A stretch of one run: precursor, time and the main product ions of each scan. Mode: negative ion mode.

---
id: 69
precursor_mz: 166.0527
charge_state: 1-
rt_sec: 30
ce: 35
mz: [166.053, 122.966, 80.964, 79.956, 68.994]
intensity: [100, 2, 3, 34, 4]

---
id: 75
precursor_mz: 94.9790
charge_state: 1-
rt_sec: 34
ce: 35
mz: [94.979, 76.968]
intensity: [79, 100]

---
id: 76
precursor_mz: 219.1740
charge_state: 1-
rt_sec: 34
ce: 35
mz: [219.256, 219.211, 219.174, 219.116, 219.081]
intensity: [1, 1, 100, 1, 1]

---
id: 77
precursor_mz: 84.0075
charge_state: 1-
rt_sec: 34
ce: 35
mz: [74.192, 59.583]
intensity: [97, 100]

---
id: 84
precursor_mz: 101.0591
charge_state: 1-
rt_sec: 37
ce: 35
mz: [101.059, 99.041, 61.987, 60.992, 56.994]
intensity: [93, 6, 10, 52, 100]

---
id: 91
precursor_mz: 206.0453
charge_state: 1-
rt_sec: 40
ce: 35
mz: [166.053, 79.956]
intensity: [100, 7]

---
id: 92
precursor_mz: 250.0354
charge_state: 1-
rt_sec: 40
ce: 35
mz: [166.053]
intensity: [100]

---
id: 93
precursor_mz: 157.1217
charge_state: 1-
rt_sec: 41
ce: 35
mz: [157.122, 145.539, 141.280, 137.251, 113.059, 104.537, 95.608, 91.242, 71.220, 66.697, 57.345, 55.140, 53.536]
intensity: [100, 2, 2, 2, 8, 2, 2, 2, 2, 2, 2, 2, 2]

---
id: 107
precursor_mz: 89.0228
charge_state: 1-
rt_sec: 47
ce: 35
mz: [89.023, 83.883, 73.010, 71.012, 56.981, 53.903]
intensity: [100, 5, 5, 5, 4, 3]

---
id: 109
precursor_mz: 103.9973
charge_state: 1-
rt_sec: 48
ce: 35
mz: [60.008]
intensity: [100]

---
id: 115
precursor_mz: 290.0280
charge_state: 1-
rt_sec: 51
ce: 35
mz: [166.053, 139.951, 93.978, 69.019]
intensity: [100, 6, 6, 5]

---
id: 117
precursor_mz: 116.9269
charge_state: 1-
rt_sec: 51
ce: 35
mz: [116.927, 99.924, 73.028, 72.968, 60.992]
intensity: [100, 17, 32, 27, 69]

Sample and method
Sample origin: Mus musculus
MS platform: Thermo Q Exactive Orbitrap
Study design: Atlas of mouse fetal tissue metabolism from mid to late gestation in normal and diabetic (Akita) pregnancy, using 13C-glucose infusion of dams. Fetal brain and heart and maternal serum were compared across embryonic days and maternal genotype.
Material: maternal serum
Genotype: Akita diabetic dam
Time: embryonic day 15
Health: diabetic pregnancy (hyperglycemic)
Treatment: 13C-glucose infusion of dam for 3 hours
Dataset: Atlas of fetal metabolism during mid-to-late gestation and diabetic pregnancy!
